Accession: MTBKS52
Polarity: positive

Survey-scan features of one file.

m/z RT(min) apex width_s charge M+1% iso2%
102.012 0.03 1.1e1 3 - - -
112.953 0.04 1.2e1 14 - - -
139.961 0.08 1.4e1 3 - - -
241.885 0.08 1.1e1 5 - - -
158.004 0.09 1.3e1 6 - - -
113.962 0.10 5.2e1 18 - - -
186.953 0.13 3.0e1 8 - - -
135.947 0.14 8.0e0 7 - - -
156.968 0.15 9.9e0 4 - - -
107.950 0.17 1.0e1 3 - - -
114.967 0.19 2.0e1 5 - - -
128.950 0.24 5.1e1 13 - - -
118.940 0.29 1.1e1 8 - - -
159.967 0.29 1.0e1 5 - - -
159.961 0.32 1.2e1 7 - - -
154.955 0.34 8.1e0 4 - - -
186.957 0.36 2.7e1 2 - - -
102.011 0.39 7.7e0 3 - - -
163.939 0.41 1.1e1 4 - - -
107.951 0.41 1.0e1 4 - - -
156.966 0.42 8.1e0 3 - - -
118.940 0.44 1.0e1 3 - - -
258.892 0.45 7.1e0 3 - - -
142.965 0.47 8.1e0 5 - - -
143.957 0.47 2.3e1 9 - - -
107.946 0.47 7.7e0 4 - - -
114.965 0.49 1.5e1 6 - - -
182.964 0.49 1.2e1 7 - - -
113.963 0.50 4.6e1 19 - - -
135.943 0.50 1.0e1 7 - - -
128.949 0.51 4.1e1 15 - - -
186.959 0.52 2.5e1 4 - - -
145.928 0.53 2.7e1 12 - - -
142.959 0.58 1.0e1 5 - - -
107.954 0.60 9.1e0 6 - - -
159.960 0.62 8.5e0 5 - - -
130.967 0.63 3.6e1 7 - - -
114.965 0.63 1.5e1 3 - - -
130.962 0.66 3.3e1 5 - - -
297.084 0.67 8.1e0 4 - - -
146.165 0.69 4.2e1 4 - - -
100.024 0.70 3.4e1 4 - - -
475.780 0.70 3.3e1 3 - - -
417.864 0.70 3.0e1 4 - - -
105.003 0.70 2.3e1 3 - - -
115.987 0.70 2.2e1 5 - - -
130.013 0.70 2.1e1 3 - - -
244.862 0.71 6.6e1 3 - - -
410.914 0.71 6.4e1 3 - - -
270.944 0.71 5.0e1 4 - - -
700.780 0.71 4.7e1 3 - - -
701.768 0.71 4.6e1 3 - - -
702.783 0.71 4.4e1 4 - - -
411.913 0.71 3.6e1 3 - - -
525.891 0.71 3.4e1 3 - - -
116.985 0.71 2.6e1 4 - - -
149.953 0.71 2.5e1 4 - - -
298.936 0.71 2.4e1 3 - - -
224.904 0.71 2.4e1 3 - - -
297.937 0.71 2.2e1 4 - - -
132.997 0.71 2.0e1 4 - - -
726.859 0.71 1.1e1 3 - - -
383.927 0.72 6.6e1 3 - - -
123.040 0.72 2.9e1 4 - - -
482.849 0.72 2.2e1 4 - - -
105.962 0.73 1.5e1 5 - - -
530.750 0.77 5.2e1 3 - - -
426.818 0.78 6.6e1 3 - - -
1168.440 0.78 6.4e1 3 - - -
882.571 0.78 5.9e1 3 - - -
1047.477 0.78 5.9e1 3 - - -
1536.266 0.78 5.5e1 3 - - -
1033.505 0.78 5.3e1 3 - - -
1165.441 0.78 5.3e1 3 - - -
997.512 0.78 4.8e1 3 - - -
1191.449 0.78 4.5e1 2 - - -
1350.350 0.78 4.1e1 2 - - -
1123.448 0.79 5.8e1 4 - - -
999.522 0.79 5.1e1 2 - - -
1022.501 0.79 4.6e1 4 - - -
1006.515 0.79 4.5e1 3 - - -
1376.342 0.79 4.5e1 2 - - -
1360.347 0.79 4.1e1 2 - - -
1298.349 0.80 6.4e1 2 - - -
1292.379 0.80 4.3e1 3 - - -
298.989 0.83 4.6e1 3 - - -
104.067 0.85 5.5e1 3 - - -
120.064 0.85 3.2e1 3 - - -
203.052 0.88 3.1e1 3 - - -
202.951 0.88 1.8e1 4 - - -
114.969 0.88 1.4e1 5 - - -
166.910 0.89 2.3e1 4 - - -
249.035 0.90 2.7e1 4 - - -
149.063 0.93 1.6e1 5 - - -
115.035 0.94 3.4e1 4 - - -
271.079 0.95 5.8e1 2 - - -
265.015 0.95 5.5e1 7 - - -
112.047 0.95 2.1e1 3 - - -
258.110 0.95 1.4e1 5 - - -
414.042 0.96 5.0e1 3 - - -
136.061 0.96 4.7e1 2 - - -
441.095 0.96 4.6e1 5 - - -
448.163 0.96 3.0e1 2 - - -
133.056 0.96 1.8e1 7 - - -
134.043 0.96 5.7e1 4 - - -
146.091 0.96 3.6e1 3 - - -
138.054 0.96 2.2e1 6 - - -
776.104 0.97 5.5e1 3 - - -
275.987 0.97 4.5e1 5 - - -
874.080 0.98 2.9e1 3 - - -
799.119 0.98 2.7e1 3 - - -
838.102 0.98 1.4e1 5 - - -
836.114 0.99 3.1e1 3 - - -
157.014 0.99 2.2e1 4 - - -
495.006 1.00 3.5e1 7 - - -
499.099 1.00 2.5e1 4 - - -
102.051 1.00 1.2e1 4 - - -
460.199 1.01 4.1e1 3 - - -
306.003 1.01 1.8e1 4 - - -
277.024 1.01 3.3e1 4 - - -
591.009 1.01 1.1e1 4 - - -
533.044 1.03 1.5e1 4 - - -
591.977 1.03 1.1e1 4 - - -
230.987 1.07 2.4e1 5 - - -
115.039 1.07 1.8e1 4 - - -
247.034 1.07 3.7e1 5 - - -
205.948 1.07 2.8e1 7 - - -
189.037 1.07 1.8e1 4 - - -
286.919 1.08 1.6e1 5 - - -
494.008 1.08 1.2e1 4 - - -
324.966 1.08 1.0e1 6 - - -
277.022 1.09 5.6e1 4 - - -
334.971 1.09 2.2e1 4 - - -
322.968 1.10 2.9e1 5 - - -
265.015 1.10 2.1e1 6 - - -
451.053 1.10 1.5e1 5 - - -
159.937 1.10 1.4e1 8 - - -
130.052 1.11 4.0e1 4 - - -
321.963 1.12 2.6e1 4 - - -
531.069 1.12 1.5e1 3 - - -
129.021 1.12 8.1e0 4 - - -
157.009 1.12 3.1e1 11 - - -
158.961 1.12 1.6e1 3 - - -
259.961 1.15 1.1e1 4 - - -
348.060 1.16 2.3e1 5 - - -
276.114 1.17 4.2e1 3 - - -
261.049 1.17 1.3e1 7 - - -
130.047 1.18 2.5e1 10 - - -
202.944 1.18 7.1e0 7 - - -
115.036 1.18 1.6e1 14 - - -
148.055 1.19 2.4e1 4 - - -
134.040 1.19 1.3e1 4 - - -
133.052 1.19 8.2e0 4 - - -
141.959 1.20 4.2e1 5 - - -
128.953 1.22 2.8e1 5 - - -
147.076 1.22 1.7e1 5 - - -
281.039 1.24 1.1e1 4 - - -
115.965 1.24 7.1e0 4 - - -
113.965 1.25 3.1e1 15 - - -
130.963 1.26 2.6e1 6 - - -
322.082 1.27 1.1e1 4 - - -
145.958 1.29 1.7e1 4 - - -
169.987 1.29 2.1e1 5 - - -
145.965 1.29 1.6e1 6 - - -
383.078 1.29 9.1e0 3 - - -
364.063 1.30 6.7e1 3 - - -
136.060 1.30 4.3e1 4 - - -
485.120 1.30 2.8e1 3 - - -
365.094 1.30 2.3e1 4 - - -
101.024 1.30 1.1e1 3 - - -
498.947 1.30 8.0e0 3 - - -
141.955 1.31 4.5e1 6 - - -
129.013 1.31 1.6e1 4 - - -
115.040 1.31 1.4e1 5 - - -
143.954 1.31 1.3e1 5 - - -
124.041 1.31 1.2e1 5 - - -
158.958 1.32 3.4e1 9 - - -
259.959 1.32 1.7e1 6 - - -
124.035 1.32 1.6e1 4 - - -
134.046 1.32 8.1e0 5 - - -
189.034 1.34 1.4e1 3 - - -
128.949 1.35 2.6e1 7 - - -
152.054 1.40 8.9e0 7 - - -
123.051 1.41 9.1e0 3 - - -
102.052 1.41 9.1e0 4 - - -
130.965 1.42 2.3e1 6 - - -
133.031 1.43 6.4e1 6 - - -
158.959 1.43 3.4e1 4 - - -
171.018 1.44 9.1e0 5 - - -
143.956 1.45 9.1e0 4 - - -
212.953 1.46 1.3e1 4 - - -
113.023 1.47 6.7e1 4 - - -
449.970 1.47 6.7e1 4 - - -
185.004 1.47 3.6e1 4 - - -
222.058 1.48 6.4e1 3 - - -
125.021 1.48 5.1e1 3 - - -
141.017 1.48 5.1e1 5 - - -
320.133 1.48 1.3e1 4 - - -
227.015 1.49 6.2e1 3 - - -
141.014 1.49 5.1e1 5 - - -
193.033 1.49 1.5e1 4 - - -
111.006 1.50 6.6e1 4 - - -
157.012 1.50 6.2e1 4 - - -
175.022 1.50 4.8e1 2 - - -
230.986 1.50 3.7e1 4 - - -
544.129 1.50 3.1e1 3 - - -
189.122 1.50 1.9e1 4 - - -
431.943 1.50 1.0e1 6 - - -
147.025 1.51 3.6e1 5 - - -
263.953 1.51 3.5e1 5 - - -
442.973 1.51 2.7e1 3 - - -
187.106 1.51 1.0e1 6 - - -
391.008 1.51 8.1e0 3 - - -
201.955 1.51 3.6e1 6 - - -
335.936 1.51 2.8e1 4 - - -
202.953 1.51 1.1e1 4 - - -
158.005 1.51 9.1e0 6 - - -
229.152 1.52 4.2e1 4 - - -
175.104 1.52 1.4e1 4 - - -
113.962 1.54 3.5e1 13 - - -
185.007 1.54 1.0e1 2 - - -
130.966 1.55 3.3e1 4 - - -
360.133 1.56 1.0e1 4 - - -
112.960 1.56 8.1e0 6 - - -
128.952 1.57 3.7e1 8 - - -
130.047 1.58 4.3e1 5 - - -
158.960 1.59 4.8e1 8 - - -
275.983 1.59 8.1e0 3 - - -
170.079 1.61 2.6e1 3 - - -
157.019 1.62 8.1e0 3 - - -
141.960 1.62 5.4e1 5 - - -
115.040 1.62 8.1e0 3 - - -
130.966 1.64 3.5e1 11 - - -
292.129 1.65 1.0e1 4 - - -
121.061 1.68 1.9e1 6 - - -
514.122 1.70 2.4e1 8 - - -
128.952 1.73 3.4e1 4 - - -
148.054 1.73 8.1e0 7 - - -
158.956 1.74 5.0e1 5 - - -
643.154 1.74 3.2e1 5 - - -
143.955 1.77 1.8e1 8 - - -
141.957 1.78 6.8e1 21 - - -
385.080 1.78 1.8e1 4 - - -
158.960 1.79 6.0e1 21 - - -
643.163 1.81 4.0e1 11 - - -
186.959 1.83 2.0e1 4 - - -
113.033 1.84 6.3e1 4 - - -
112.959 1.84 8.1e0 13 - - -
666.058 1.87 5.6e1 4 - - -
147.041 1.87 5.5e1 3 - - -
538.118 1.87 4.5e1 5 - - -
119.045 1.87 3.1e1 3 - - -
409.074 1.88 3.0e1 3 - - -
360.991 1.88 1.7e1 4 - - -
357.066 1.88 1.4e1 4 - - -
299.068 1.88 1.3e1 3 - - -
346.053 1.89 6.6e1 3 - - -
275.011 1.89 8.1e0 5 - - -
290.972 1.89 1.5e1 4 - - -
219.126 1.89 1.3e1 5 - - -
112.958 1.89 1.0e1 10 - - -
549.234 1.90 7.9e0 4 - - -
241.153 1.91 3.3e1 5 - - -
159.026 1.91 1.6e1 6 - - -
241.150 1.93 3.1e1 8 - - -
142.047 1.93 3.0e1 3 - - -
169.009 1.93 3.0e1 4 - - -
128.948 1.93 2.8e1 15 - - -
205.032 1.94 2.3e1 6 - - -
229.154 1.99 2.4e1 3 - - -
113.964 2.01 4.1e1 11 - - -
159.959 2.02 1.1e1 4 - - -
116.068 2.03 1.9e1 4 - - -
158.002 2.03 1.6e1 6 - - -
152.052 2.04 5.8e1 3 - - -
133.104 2.05 5.7e1 3 - - -
322.090 2.09 9.1e0 2 - - -
139.020 2.14 8.1e0 3 - - -
422.109 2.16 3.1e1 3 - - -
141.958 2.16 5.6e1 26 - - -
307.070 2.16 1.1e1 7 - - -
130.964 2.18 5.0e1 8 - - -
117.938 2.19 1.0e1 5 - - -
128.951 2.20 4.6e1 19 - - -
157.996 2.21 1.3e1 5 - - -
145.926 2.22 1.3e1 3 - - -
143.046 2.22 9.1e0 5 - - -
115.966 2.25 9.4e0 6 - - -
100.510 2.25 8.1e0 5 - - -
117.932 2.26 9.1e0 5 - - -
145.932 2.27 1.5e1 4 - - -
130.966 2.28 4.6e1 19 - - -
112.960 2.28 9.1e0 4 - - -
114.966 2.29 1.8e1 3 - - -
307.082 2.29 1.1e1 6 - - -
186.952 2.30 2.5e1 10 - - -
141.057 2.30 1.0e1 4 - - -
109.024 2.31 8.1e0 4 - - -
110.020 2.32 9.0e0 5 - - -
111.979 2.33 8.4e0 5 - - -
111.022 2.36 1.5e1 5 - - -
128.953 2.37 4.2e1 8 - - -
182.967 2.38 9.5e0 6 - - -
141.957 2.39 4.7e1 16 - - -
112.956 2.40 1.4e1 7 - - -
145.930 2.40 1.2e1 3 - - -
102.013 2.40 1.1e1 3 - - -
318.175 2.40 1.0e1 4 - - -
120.080 2.42 7.1e0 4 - - -
130.965 2.44 4.2e1 13 - - -
143.067 2.44 1.0e1 4 - - -
114.968 2.45 1.1e1 5 - - -
113.963 2.47 5.4e1 26 - - -
111.018 2.48 2.3e1 3 - - -
156.963 2.48 8.1e0 6 - - -
128.951 2.49 4.1e1 13 - - -
114.967 2.53 1.7e1 4 - - -
186.956 2.54 2.5e1 10 - - -
107.043 2.55 1.2e1 4 - - -
103.052 2.55 2.6e1 3 - - -
452.159 2.55 9.1e0 5 - - -
158.002 2.56 1.7e1 5 - - -
111.983 2.57 1.2e1 8 - - -
137.052 2.59 1.6e1 4 - - -
111.016 2.59 1.5e1 8 - - -
130.963 2.60 3.6e1 8 - - -
115.958 2.60 8.1e0 4 - - -
100.507 2.60 8.1e0 7 - - -
112.959 2.64 1.3e1 9 - - -
404.140 2.65 1.3e1 3 - - -
369.995 2.66 3.3e1 2 - - -
217.103 2.66 1.5e1 3 - - -
137.021 2.66 1.2e1 3 - - -
282.145 2.67 1.3e1 3 - - -
145.928 2.68 1.6e1 13 - - -
128.949 2.69 4.8e1 10 - - -
308.084 2.71 1.8e1 7 - - -
128.953 2.74 4.1e1 3 - - -
141.956 2.75 4.1e1 10 - - -
404.146 2.78 2.9e1 6 - - -
111.020 2.80 2.0e1 4 - - -
113.965 2.82 6.3e1 6 - - -
113.962 2.82 5.6e1 21 - - -
115.965 2.82 1.2e1 4 - - -
128.950 2.83 4.7e1 17 - - -
186.952 2.83 2.8e1 3 - - -
159.025 2.85 1.8e1 2 - - -
203.142 2.86 4.3e1 3 - - -
259.037 2.86 4.1e1 3 - - -
156.962 2.86 1.3e1 5 - - -
158.000 2.87 1.7e1 5 - - -
189.124 2.88 1.6e1 2 - - -
115.961 2.88 9.1e0 5 - - -
143.957 2.88 1.2e1 3 - - -
111.981 2.90 1.1e1 10 - - -
157.083 2.90 1.0e1 10 - - -
113.964 2.91 4.9e1 4 - - -
186.955 2.91 3.4e1 5 - - -
141.958 2.93 3.5e1 12 - - -
319.132 2.93 6.5e1 3 - - -
342.215 2.94 1.7e1 5 - - -
135.098 2.94 1.4e1 4 - - -
350.062 2.94 1.4e1 3 - - -
128.953 2.97 4.8e1 4 - - -
186.950 2.98 2.5e1 3 - - -
149.952 2.98 7.8e0 10 - - -
113.962 2.99 5.4e1 33 - - -
100.506 2.99 1.1e1 2 - - -
159.962 3.00 9.1e0 5 - - -
186.956 3.05 2.9e1 11 - - -
115.962 3.06 1.5e1 6 - - -
231.170 3.09 2.3e1 3 - - -
115.967 3.09 1.0e1 3 - - -
128.948 3.09 4.5e1 3 - - -
100.503 3.09 8.1e0 3 - - -
145.932 3.11 1.2e1 8 - - -
117.934 3.11 1.0e1 8 - - -
141.956 3.12 3.8e1 4 - - -
112.955 3.16 1.3e1 4 - - -
100.506 3.17 9.1e0 9 - - -
192.062 3.20 2.3e1 2 - - -
209.093 3.20 1.9e1 3 - - -
165.053 3.22 8.1e0 4 - - -
307.169 3.23 4.2e1 4 - - -
113.057 3.24 7.6e0 4 - - -
110.018 3.26 1.2e1 2 - - -
111.983 3.26 1.3e1 9 - - -
111.015 3.27 2.1e1 4 - - -
158.002 3.27 1.6e1 6 - - -
128.949 3.30 4.5e1 11 - - -
338.082 3.31 6.1e1 3 - - -
359.223 3.31 2.9e1 3 - - -
111.017 3.31 2.3e1 12 - - -
169.046 3.32 1.0e1 4 - - -
170.055 3.32 8.7e0 3 - - -
114.971 3.33 1.6e1 4 - - -
156.961 3.33 1.1e1 5 - - -
169.970 3.34 8.7e0 7 - - -
112.014 3.35 1.1e1 3 - - -
186.952 3.36 3.2e1 4 - - -
